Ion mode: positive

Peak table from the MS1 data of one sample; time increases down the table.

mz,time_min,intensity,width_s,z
161.977,0.43,1.1e4,8,1
229.152,0.43,1.1e4,1,-
223.959,0.43,5.8e3,7,-
136.929,0.43,3.3e4,9,-
265.020,0.43,1.0e4,3,-
279.089,0.43,6.1e3,4,-
218.148,0.43,5.8e3,7,-
193.928,0.44,1.1e4,9,-
283.161,0.44,1.0e4,7,-
292.195,0.44,5.9e3,4,1
257.145,0.45,2.6e4,6,-
179.987,0.45,5.4e3,9,-
630.067,0.46,6.1e3,5,1
646.037,0.46,1.5e4,9,1
169.034,0.46,1.1e4,5,-
195.966,0.47,2.2e4,9,-
218.980,0.47,1.3e4,8,-
560.079,0.47,9.5e3,5,1
270.949,0.47,6.1e3,2,-
172.972,0.47,5.4e3,5,-
215.089,0.48,6.0e3,4,-
236.070,0.49,1.3e4,7,-
167.010,0.50,5.3e3,7,-
110.006,0.52,2.2e4,7,-
279.094,0.52,7.3e4,2,-
316.052,0.52,4.2e4,2,-
77.037,0.52,2.0e4,1,-
160.133,0.53,6.1e4,2,1
156.041,0.53,4.1e4,8,-
128.949,0.53,1.7e4,8,-
136.060,0.53,1.2e4,3,-
277.100,0.53,8.0e3,3,-
188.127,0.53,6.6e3,3,-
140.065,0.53,1.7e4,8,-
202.040,0.53,6.5e3,2,-
434.117,0.54,1.6e4,2,2
851.254,0.54,6.2e3,2,-
351.020,0.54,5.9e3,3,2
116.071,0.54,5.7e3,1,-
515.145,0.54,3.3e4,2,2
186.113,0.54,3.3e4,2,1
484.116,0.54,3.3e4,2,1
112.050,0.54,3.1e4,2,-
139.050,0.54,2.9e4,2,-
348.069,0.54,2.5e4,2,1
192.160,0.54,1.6e4,2,-
236.073,0.54,1.5e4,6,-
98.984,0.54,1.1e4,7,-
324.058,0.54,1.0e4,2,-
242.562,0.54,8.8e3,1,-
172.132,0.54,8.6e3,1,-
113.034,0.54,8.3e3,1,-
121.040,0.54,5.8e3,2,-
507.155,0.54,5.5e3,2,1
184.074,0.55,3.9e4,2,-
596.167,0.55,1.9e4,2,2
241.000,0.55,9.7e3,3,-
110.009,0.55,3.4e4,81,-
201.006,0.55,3.3e4,2,-
152.003,0.55,3.3e4,3,1
226.961,0.55,3.3e4,3,-
159.016,0.55,3.0e4,2,-
110.975,0.55,2.8e4,3,-
170.012,0.55,2.6e4,3,-
128.986,0.55,2.2e4,2,-
136.024,0.55,1.8e4,2,-
309.047,0.55,1.8e4,2,-
265.023,0.55,1.7e4,2,-
203.043,0.55,1.6e4,2,-
119.018,0.55,1.5e4,2,-
173.011,0.55,9.0e3,2,-
154.034,0.55,7.5e3,3,-
304.956,0.55,7.1e3,2,-
343.020,0.55,6.4e3,2,-
253.998,0.55,5.5e3,3,-
113.964,0.56,3.4e4,186,1
188.023,0.56,2.8e4,3,-
297.014,0.56,2.3e4,2,-
252.988,0.56,1.7e4,2,-
236.070,0.56,1.4e4,4,-
375.010,0.56,8.6e3,2,-
315.023,0.56,7.9e3,2,-
424.993,0.56,6.4e3,2,1
204.382,0.56,3.2e4,2,-
145.050,0.56,2.2e4,3,-
346.997,0.56,1.7e4,3,-
393.006,0.56,6.1e3,3,-
134.118,0.57,3.3e4,2,-
96.044,0.57,9.4e3,2,-
302.967,0.57,9.4e3,4,-
158.505,0.57,6.4e3,4,-
150.059,0.58,3.8e4,2,1
308.090,0.59,8.9e3,6,-
193.003,0.60,1.1e4,5,-
237.989,0.60,9.0e3,5,-
205.020,0.60,7.6e3,2,-
220.999,0.60,4.3e4,3,1
119.035,0.60,2.8e4,3,-
272.967,0.60,9.1e3,3,-
258.943,0.60,6.7e3,6,-
218.980,0.62,5.5e3,5,-
404.016,0.63,1.2e4,5,-
213.015,0.63,7.2e3,4,-
422.027,0.63,6.1e3,5,-
347.024,0.63,1.2e4,4,-
408.994,0.63,5.9e3,4,1
362.991,0.63,5.4e3,6,-
229.155,0.64,2.8e4,3,1
236.070,0.65,1.6e4,3,-
150.077,0.66,7.3e3,3,-
282.119,0.67,2.1e4,3,1
405.205,0.67,5.6e3,4,-
130.050,0.68,1.3e4,4,-
250.025,0.68,6.4e3,2,-
278.020,0.68,5.4e3,3,-
348.069,0.68,6.4e4,4,1
236.992,0.68,3.9e4,4,-
136.014,0.68,2.7e4,3,-
158.154,0.68,7.4e3,4,1
290.133,0.68,7.0e3,4,1
255.003,0.68,6.9e3,4,-
241.156,0.69,2.0e4,4,-
232.013,0.69,6.3e3,3,-
221.017,0.69,5.6e3,2,-
223.032,0.69,5.2e3,5,-
255.942,0.72,5.3e3,7,-
227.066,0.73,5.8e3,6,-
141.958,0.74,3.2e4,79,-
128.951,0.74,1.9e4,121,-
248.149,0.74,1.1e4,7,1
215.092,0.74,7.7e3,123,-
159.969,0.75,1.2e4,78,-
203.035,0.76,5.9e3,10,-
140.068,0.78,1.4e4,19,-
279.089,0.80,6.6e3,3,-
180.540,0.81,7.0e3,7,-
151.028,0.81,5.4e3,2,-
261.057,0.81,4.4e4,8,1
412.980,0.81,7.4e3,7,-
181.026,0.81,7.2e3,4,-
364.065,0.81,6.6e3,9,-
213.509,0.81,5.2e3,7,-
152.056,0.82,4.1e4,8,-
203.007,0.82,1.5e4,4,-
192.008,0.82,1.4e4,7,-
380.994,0.82,1.2e4,7,-
241.156,0.82,7.3e3,2,-
313.051,0.83,2.3e4,6,1
346.018,0.83,1.6e4,7,-
113.035,0.83,6.0e4,6,-
264.051,0.83,2.5e4,3,2
405.058,0.83,1.4e4,4,2
196.986,0.83,1.1e4,6,-
133.049,0.83,5.9e3,6,-
264.550,0.83,5.6e3,2,-
386.084,0.83,5.5e3,3,2
171.535,0.84,3.3e4,6,2
162.530,0.84,2.7e4,6,2
347.037,0.84,1.3e4,5,-
210.018,0.84,1.2e4,6,-
573.096,0.84,8.8e3,4,1
283.024,0.84,1.2e4,7,-
401.047,0.84,6.8e3,3,-
464.096,0.85,8.0e3,3,1
147.044,0.86,5.7e4,4,1
91.054,0.86,2.0e4,4,1
119.050,0.86,6.6e4,4,1
95.049,0.86,2.4e4,5,-
121.064,0.86,5.3e3,4,-
266.033,0.87,1.9e4,4,-
317.996,0.87,5.3e3,4,1
241.153,0.87,8.8e3,5,-
344.057,0.90,1.1e4,6,-
360.022,0.90,1.0e4,6,1
322.076,0.91,9.7e3,5,-
180.517,0.91,7.8e3,5,-
189.521,0.91,7.4e3,5,-
216.053,0.92,1.5e4,3,-
86.096,0.92,1.5e4,3,1
132.102,0.92,1.5e4,3,1
248.149,0.93,1.6e4,7,-
241.153,0.95,8.7e3,3,1
241.156,0.96,9.0e3,7,1
236.070,0.96,2.0e4,11,-
233.112,0.96,7.9e3,3,-
176.036,0.97,1.1e4,4,-
257.975,0.97,5.6e3,4,-
275.566,1.00,6.7e3,3,-
132.102,1.00,4.8e4,3,1
86.096,1.00,2.8e4,3,1
234.065,1.00,7.2e3,2,-
301.144,1.00,7.2e3,3,-
347.146,1.00,6.5e3,2,-
319.154,1.00,5.7e3,2,-
275.090,1.00,5.7e3,3,-
200.076,1.00,5.4e3,4,-
216.053,1.01,4.5e4,3,1
316.052,1.02,4.3e4,1,-
88.951,1.02,3.7e4,1,-
140.999,1.02,2.9e4,2,-
